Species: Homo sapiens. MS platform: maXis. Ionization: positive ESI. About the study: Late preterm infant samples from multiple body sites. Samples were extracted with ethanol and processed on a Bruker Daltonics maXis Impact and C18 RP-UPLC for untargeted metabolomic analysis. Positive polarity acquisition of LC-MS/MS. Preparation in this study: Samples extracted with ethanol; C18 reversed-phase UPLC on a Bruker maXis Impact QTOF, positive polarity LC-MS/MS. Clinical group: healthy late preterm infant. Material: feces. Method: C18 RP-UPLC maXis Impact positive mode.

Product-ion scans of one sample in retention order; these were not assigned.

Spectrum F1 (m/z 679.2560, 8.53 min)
> 20 %: 337.1077,365.1389,366.1419
5–20 %: 338.1118

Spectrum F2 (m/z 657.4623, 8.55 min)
> 20 %: 657.4587
5–20 %: 261.1107,338.1143,339.1151,655.4604

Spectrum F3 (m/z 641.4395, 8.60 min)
> 20 %: 641.4399
5–20 %: 117.0915
≤ 5 %: 175.1347,186.1282,233.1742,303.1408,325.2011,337.1089,389.2560,447.2958,487.3253,505.3444,621.4406,638.4302,639.4271

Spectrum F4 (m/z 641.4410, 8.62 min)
> 20 %: 641.4401
≤ 5 %: 117.0914,149.0622,157.1227,175.1347,303.1436,304.1410,325.1979,337.1088,365.1339,389.2524,447.2972,505.3361,563.3804,621.4321,638.4225,638.9379,639.4210

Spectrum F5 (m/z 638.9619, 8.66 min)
> 20 %: 117.0861,149.0632,175.1328,233.1746,283.2671,303.1432,325.1999,337.1068,389.2581,447.2964,505.3365,563.3840,635.4736,636.4525,636.4957,637.3838,637.4440

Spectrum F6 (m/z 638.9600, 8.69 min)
> 20 %: 115.0750,117.0930,283.2692,325.2005,337.1076,338.1118,635.4504,637.4391

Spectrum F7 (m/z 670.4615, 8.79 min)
> 20 %: 670.4620
≤ 5 %: 117.0925,175.1332,311.3028,313.2064,337.1010,389.2562,447.2933,621.4226,667.4573,667.5223,668.5189

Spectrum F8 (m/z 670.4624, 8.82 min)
> 20 %: 670.4640
5–20 %: 117.0909
≤ 5 %: 99.0854,157.1028,175.1327,233.1776,325.2031,337.1064,365.1453,389.2576,447.2952,505.3375,621.4278,667.4579,667.5223,668.5225

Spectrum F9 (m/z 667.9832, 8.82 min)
> 20 %: 99.0822,117.0921,137.0947,157.1060,175.1327,186.1228,233.1737,313.1995,331.2143,337.1086,365.1371,389.2546,447.2948,505.3373,563.3864,621.4153,665.4379,666.4336

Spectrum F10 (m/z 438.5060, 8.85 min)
> 20 %: 438.5073
≤ 5 %: 438.4285

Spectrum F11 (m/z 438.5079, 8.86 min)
> 20 %: 438.5065
≤ 5 %: 185.1345

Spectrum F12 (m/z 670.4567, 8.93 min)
> 20 %: 670.4557
5–20 %: 115.0759,337.1029,389.2444,447.2928,459.3247,667.4990
≤ 5 %: 668.4847
